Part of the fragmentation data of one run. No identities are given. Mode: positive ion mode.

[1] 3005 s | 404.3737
strong (>30%): 57.0707 69.0706 71.0863 81.0705 83.0861 85.1018 95.0861 97.1017 109.1016
medium (5-30%): 57.0344 59.0499 67.0550 111.1172 123.1170 127.1119 129.0185 149.0233 369.3359

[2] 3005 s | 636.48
strong (>30%): 157.1221 175.1328 233.1745 264.2682 340.3569
medium (5-30%): 133.0859 149.0232 159.1378 176.1363 227.2001 265.2717 266.2827 291.2150 307.2628 341.3604 416.1462 429.2324 538.5191

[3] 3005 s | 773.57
strong (>30%): 175.1329 233.1745 307.2625
medium (5-30%): 176.1364 184.0733 225.0428 227.1999 234.1778 285.0088 291.2156 299.0612 308.2666 309.2263 340.3568 355.0701 359.0290 621.4222 737.5034

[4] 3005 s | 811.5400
strong (>30%): 227.2003 228.2037 255.2316 256.2349 311.2576 313.2732 549.4873
medium (5-30%): 175.1330 191.0001 219.2107 229.2066 233.1741 237.2208 239.2367 257.2377 312.2610 314.2763 550.4897

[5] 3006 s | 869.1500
strong (>30%): 199.1692 227.2004 255.2316 283.2629
medium (5-30%): 133.0860 157.1223 175.1329 200.1725 228.2038 233.1743 256.2350 284.2662 358.1957
weak (<5%): 149.0233 299.0613 307.2631 340.3575 737.5002

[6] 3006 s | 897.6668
strong (>30%): 199.1693 227.2005 255.2317 309.2786 310.2818 340.3573 358.1958
medium (5-30%): 133.0861 157.1224 175.1330 200.1727 228.2039 233.1745 256.2352 299.0612 307.2631 359.1989 389.1596

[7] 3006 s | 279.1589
strong (>30%): 149.0233 179.0001
medium (5-30%): 57.0707 118.9428 136.9532 141.0005 150.0266 160.9894 219.0474
weak (<5%): 69.0706 81.0705 83.0861 90.9482 95.0496 95.0860 113.0600 117.9460 135.9562

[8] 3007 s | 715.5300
strong (>30%): 520.3003 521.3036
medium (5-30%): 157.1223 175.1329 195.0837 199.1692 227.2004 233.1745 299.1095 300.1162 307.2631 331.0815 464.2372 504.2682 522.3029 524.4753 658.3146 659.3155

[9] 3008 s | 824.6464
strong (>30%): 227.2004 255.2316
medium (5-30%): 228.2038 256.2349
weak (<5%): 59.0500 71.0863 95.0859

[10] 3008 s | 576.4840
strong (>30%): 227.2004
medium (5-30%): 59.0500 228.2037
weak (<5%): 57.0343 87.0446 117.0913 130.1591

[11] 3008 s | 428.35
strong (>30%): 187.0753
medium (5-30%): 188.0786 243.1377 359.0280
weak (<5%): 95.0861 109.1016 167.0551 244.1411

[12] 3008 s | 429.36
strong (>30%): 187.0753
medium (5-30%): 188.0786 243.1378 359.0280
weak (<5%): 95.0860 109.1016 165.0911 167.0555 244.1412

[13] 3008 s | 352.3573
strong (>30%): 57.0707 69.0706 83.0861 97.1016
medium (5-30%): 55.0551 71.0863 81.0705 85.1018 95.0860 97.0653 107.0859 109.1016 111.1172 121.1013 123.1170 135.1169 185.0596 241.1219

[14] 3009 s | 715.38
strong (>30%): 520.3002 521.3033 715.3796
medium (5-30%): 175.1328 195.0837 199.1690 227.2003 233.1745 299.1093 301.1256 307.2625 464.2370 504.2686 522.3022 523.4719 524.4748 658.3140 659.3176

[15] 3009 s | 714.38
strong (>30%): 520.3005 523.4721 714.3768
medium (5-30%): 175.1329 195.0838 199.1692 227.2003 233.1745 299.1098 301.1258 307.2630 331.0820 464.2380 504.2693 521.3038 524.4749 658.3148 659.3176

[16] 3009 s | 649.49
strong (>30%): 264.2683 278.2839
medium (5-30%): 265.2716 279.2872
weak (<5%): 175.1329 280.2908 376.2519

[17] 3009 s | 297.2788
strong (>30%): 55.0551 57.0707 69.0706 71.0863 83.0861 97.1017 187.0753
medium (5-30%): 81.0705 85.1018 89.0603 95.0860 97.0653 107.0859 109.1016 111.1171 121.1013 135.1168 149.1325

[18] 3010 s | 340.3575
strong (>30%): 340.3571
medium (5-30%): 74.0971
weak (<5%): 57.0707 69.0707 71.0863 75.1005 81.0704 83.0861 95.0859 97.1017 109.1013 111.1170

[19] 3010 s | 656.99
strong (>30%): 157.1222 175.1328 227.2003 233.1745
medium (5-30%): 159.1380 176.1365 264.2691 276.2683 278.2844 285.0090 291.2157 307.2629 355.0693 464.2360 505.3337 563.3777 576.4943 577.4991

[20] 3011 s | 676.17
strong (>30%): 175.1328 184.0733 227.2004 255.2316 264.2682 278.2838 290.2839 340.3569
medium (5-30%): 157.1222 233.1746 241.2158 256.2348 265.2723 276.2683 279.2874 307.2628 341.3602 544.5088

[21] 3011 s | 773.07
strong (>30%): 175.1329 233.1745 307.2627
medium (5-30%): 176.1363 184.0734 225.0426 227.2002 234.1782 278.2840 291.2161 299.0611 309.2269 340.3568 367.2689 563.3762 621.4175 679.4608 737.5013

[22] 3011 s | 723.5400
strong (>30%): 157.1223 175.1329 233.1747 313.2732
medium (5-30%): 176.1363 227.2005 278.2837 283.2613 291.2138 299.2576 307.2624 314.2774 340.3570 535.4723 536.4767 537.4879 551.5031 552.5068

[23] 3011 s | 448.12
strong (>30%): 149.0234 360.0285 361.0259
medium (5-30%): 149.0439 150.0267 150.0452 151.0410 167.0554 168.0555 169.0518 225.0424 226.0435 325.9863 326.9843 343.9953 344.9948 359.0281 362.0262

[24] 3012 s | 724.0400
strong (>30%): 175.1329 537.4874
medium (5-30%): 157.1222 227.2000 233.1745 278.2842 299.2574 307.2630 313.2734 314.2764 340.3575 535.4719 536.4737 551.5018
weak (<5%): 176.1358 505.3352 563.3783 621.4221

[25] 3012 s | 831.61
strong (>30%): 175.1329 227.2005 829.6007
medium (5-30%): 199.1692 225.0429 228.2039 233.1744 239.0947 278.2842 285.0097 299.0616 307.2628 309.2791 340.3573 355.0698 359.0278 831.6067
weak (<5%): 281.2477

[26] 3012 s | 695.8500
strong (>30%): 255.2316
medium (5-30%): 157.1222 175.1326 233.1738 239.2367 256.2343 264.2678 278.2841 523.4699 524.4752
weak (<5%): 149.0233 227.2006 265.2734 279.2871 299.2578 323.7766 340.3586 385.2966

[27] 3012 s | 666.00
strong (>30%): 264.2683 278.2840
medium (5-30%): 265.2718 279.2872
weak (<5%): 175.1329 227.2004 280.2905 376.2515 532.5095

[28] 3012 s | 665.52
strong (>30%): 264.2682 278.2838
medium (5-30%): 265.2718 279.2871
weak (<5%): 175.1329 227.2001 376.2519 532.5090

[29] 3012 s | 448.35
strong (>30%): 149.0233 360.0285 361.0260
medium (5-30%): 149.0436 150.0267 150.0445 167.0346 167.0554 168.0556 169.0516 225.0425 226.0435 325.9860 326.9839 343.9953 344.9941 359.0280 362.0264

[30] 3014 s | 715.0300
strong (>30%): 520.3003 521.3037
medium (5-30%): 175.1330 195.0838 227.2003 233.1745 299.1100 301.1257 307.2618 331.0812 439.1388 464.2375 504.2682 505.2732 522.3038 523.4717 658.3141 659.3162

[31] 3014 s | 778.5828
strong (>30%): 227.2004 255.2316
medium (5-30%): 175.1329 233.1744 252.2684 270.2788 285.0091 299.0614 300.0617 307.2632 340.3570 355.0696 356.0701 359.0279 360.0286 361.0261 406.2715 424.2818

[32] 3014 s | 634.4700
strong (>30%): 264.2682
medium (5-30%): 157.1223 175.1329 233.1748 265.2718 278.2839 340.3571
weak (<5%): 133.0856 227.2005 279.2874 362.2352

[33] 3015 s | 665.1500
strong (>30%): 264.2683 278.2839
medium (5-30%): 265.2717 279.2871
weak (<5%): 175.1328 227.2003 376.2513 532.5085

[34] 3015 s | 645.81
strong (>30%): 171.1378 264.2682 278.2839 309.2784
medium (5-30%): 157.1223 172.1412 175.1329 227.2003 233.1745 265.2720 276.2683 290.2839 310.2816
weak (<5%): 277.2718 279.2878 307.2629 505.3337 621.4157

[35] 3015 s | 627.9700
strong (>30%): 171.1379 223.0636 225.0425 227.2004 278.2840 285.0093 299.0613 300.0619 309.2784 355.0696 356.0702 359.0279
medium (5-30%): 175.1329 264.2684 286.0096 357.0676 360.0284 625.4653

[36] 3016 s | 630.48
strong (>30%): 264.2683 278.2838
medium (5-30%): 157.1223 171.1379 175.1329 227.2003 233.1742 265.2717 279.2873 285.0090 287.0068 299.0612 301.0589 309.2783 310.2822 356.0698 357.0677 361.0258

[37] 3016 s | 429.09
strong (>30%): 187.0753
medium (5-30%): 188.0787 243.1378 244.1413 359.0284
weak (<5%): 95.0860 109.1016 123.1169 149.0449 167.0556 203.1274 360.0282 361.0259

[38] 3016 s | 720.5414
strong (>30%): 157.1224 175.1330 233.1747
medium (5-30%): 149.0234 159.1379 227.2006 278.2838 283.2620 291.2137 299.2579 307.2628 311.2588 313.2735 340.3571 549.4879 551.5038 621.4169 679.4595

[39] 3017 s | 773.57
strong (>30%): 175.1330 233.1747 307.2632
medium (5-30%): 173.1173 176.1365 184.0735 225.0427 227.2008 251.1849 264.2682 278.2842 285.0092 291.2164 299.0613 340.3570 355.0703 359.0288 737.5022

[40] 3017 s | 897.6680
strong (>30%): 358.1958 359.1989
medium (5-30%): 175.1329 195.0838 227.2004 343.1724 360.1957 389.1601
weak (<5%): 157.1223 171.1380 233.1746 311.2941 340.3571 344.1754 390.1631 391.1585 416.1469 457.2641

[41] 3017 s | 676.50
strong (>30%): 175.1329 255.2316 278.2840 340.3570
medium (5-30%): 157.1224 184.0733 213.1849 227.2005 233.1748 241.2161 264.2685 276.2686 279.2871 282.2784 290.2838 307.2626 341.3606
weak (<5%): 268.2644

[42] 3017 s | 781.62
strong (>30%): 227.2005 255.2317
medium (5-30%): 175.1329 228.2039 256.2350
weak (<5%): 233.1743 257.2378

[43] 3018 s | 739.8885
strong (>30%): 157.1224 175.1330 233.1747 299.0615 307.2629 313.2734 359.0283 549.4880 551.5026
medium (5-30%): 167.0556 184.0734 225.0428 300.0619 314.2768 344.9763 550.4914 552.5065 737.5020

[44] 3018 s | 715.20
strong (>30%): 520.3002 521.3035
medium (5-30%): 157.1222 175.1329 195.0838 227.2002 233.1746 299.1100 301.1253 331.0817 464.2372 504.2689 505.2731 522.3024 523.4707 524.4744 658.3141 659.3176

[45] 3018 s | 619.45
strong (>30%): 171.1378 227.2003 283.2628
medium (5-30%): 157.1223 172.1413 175.1328 233.1743 264.2684 265.2715 284.2660
weak (<5%): 133.0860 159.1379 199.1695 228.2039 255.2307 340.3566

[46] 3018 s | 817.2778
strong (>30%): 175.1329 239.0948 285.0093 299.0615 300.0620 355.0695 359.0279
medium (5-30%): 225.0429 233.1747 268.9774 286.0096 287.0070 301.0591 307.2628 344.9756 356.0706 357.0677 360.0282

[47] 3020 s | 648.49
strong (>30%): 264.2683 278.2839
medium (5-30%): 171.1379 265.2716 279.2873 309.2784
weak (<5%): 175.1327 227.2005 310.2818 376.2519

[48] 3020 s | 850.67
strong (>30%): 199.1691 285.0092 299.0613 309.2783 355.0695 358.1955 359.0278
medium (5-30%): 195.0838 223.0633 225.0423 227.2002 286.0096 300.0617 310.2817 356.0699 359.1987 360.0284 389.1597

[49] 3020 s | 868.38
strong (>30%): 358.1956
medium (5-30%): 195.0837 227.2003 255.2315 302.1331 343.1721 359.1987 389.1598 390.1635
weak (<5%): 193.0681 199.1690 233.1746 256.2347 283.2627 307.2628 333.0974 360.1952 462.1892

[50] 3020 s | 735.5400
strong (>30%): 157.1223 175.1329 184.0733 227.2003 233.1744 313.2735 520.3005 521.3035 522.3030 551.5033
medium (5-30%): 195.0839 197.1535 278.2840 283.2628 307.2625 325.2731 327.2891 465.2411

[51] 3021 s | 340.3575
strong (>30%): 340.3571
medium (5-30%): 74.0971
weak (<5%): 55.0550 57.0707 67.0550 69.0706 71.0863 75.1004 81.0704 83.0862 93.0705 95.0862 97.1017 100.0761 109.1016 111.1171 121.1012 135.1169

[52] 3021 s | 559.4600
strong (>30%): 227.2003
medium (5-30%): 199.1691 228.2037 255.2314
weak (<5%): 117.0912 175.1329 256.2349 363.1712

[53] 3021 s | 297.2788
strong (>30%): 55.0551 57.0707 69.0706 71.0863 83.0861 97.1017 187.0753
medium (5-30%): 81.0705 85.1018 89.0603 95.0860 97.0653 109.1016 111.1171 121.1014 135.1169 139.1118 149.1325

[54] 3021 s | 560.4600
strong (>30%): 227.2004
medium (5-30%): 199.1692 228.2037 255.2316
weak (<5%): 117.0913 175.1330 256.2349 363.1715

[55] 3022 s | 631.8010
strong (>30%): 264.2682
medium (5-30%): 175.1329 278.2839 279.2874 309.2781
weak (<5%): 157.1221 171.1378 227.2003 233.1740 265.2720 310.2814 362.2350

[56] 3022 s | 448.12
strong (>30%): 149.0234 149.0440 167.0554 360.0285 361.0258
medium (5-30%): 150.0266 150.0455 168.0556 169.0519 225.0425 226.0430 325.9863 326.9836 343.9954 344.9939 359.0282 362.0262 363.0243

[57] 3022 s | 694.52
strong (>30%): 175.1329 184.0733 264.2682 278.2835 282.2793 523.4754
medium (5-30%): 149.0239 157.1223 227.2009 233.1746 255.2316 265.2716 307.2623 386.6916 493.2509 549.3127 605.3748 661.4394

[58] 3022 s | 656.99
strong (>30%): 157.1223 175.1329 233.1745 576.4961 577.4991
medium (5-30%): 176.1363 227.2003 264.2683 276.2682 278.2836 291.2158 307.2627 447.2912 464.2382 505.3325 563.3779 578.5051 621.4171

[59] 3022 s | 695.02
strong (>30%): 157.1222 175.1329 184.0733 233.1745 255.2314 523.4713 549.3116 605.3738
medium (5-30%): 149.0236 159.1379 227.2003 264.2680 278.2841 282.2787 291.2163 307.2628 493.2511 524.4707

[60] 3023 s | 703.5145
strong (>30%): 157.1223 175.1329 184.0734 233.1746 285.0094 299.0614 355.0696 359.0280
medium (5-30%): 149.0233 223.0636 225.0427 278.2839 282.2789 294.2789 307.2626 356.0703 605.2741 679.4614

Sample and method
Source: Theonella swinhoei
Acquired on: Q Exactive
Preparation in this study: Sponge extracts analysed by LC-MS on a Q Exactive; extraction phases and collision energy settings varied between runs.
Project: Theonella swinhoei (white chemotype)
Accession: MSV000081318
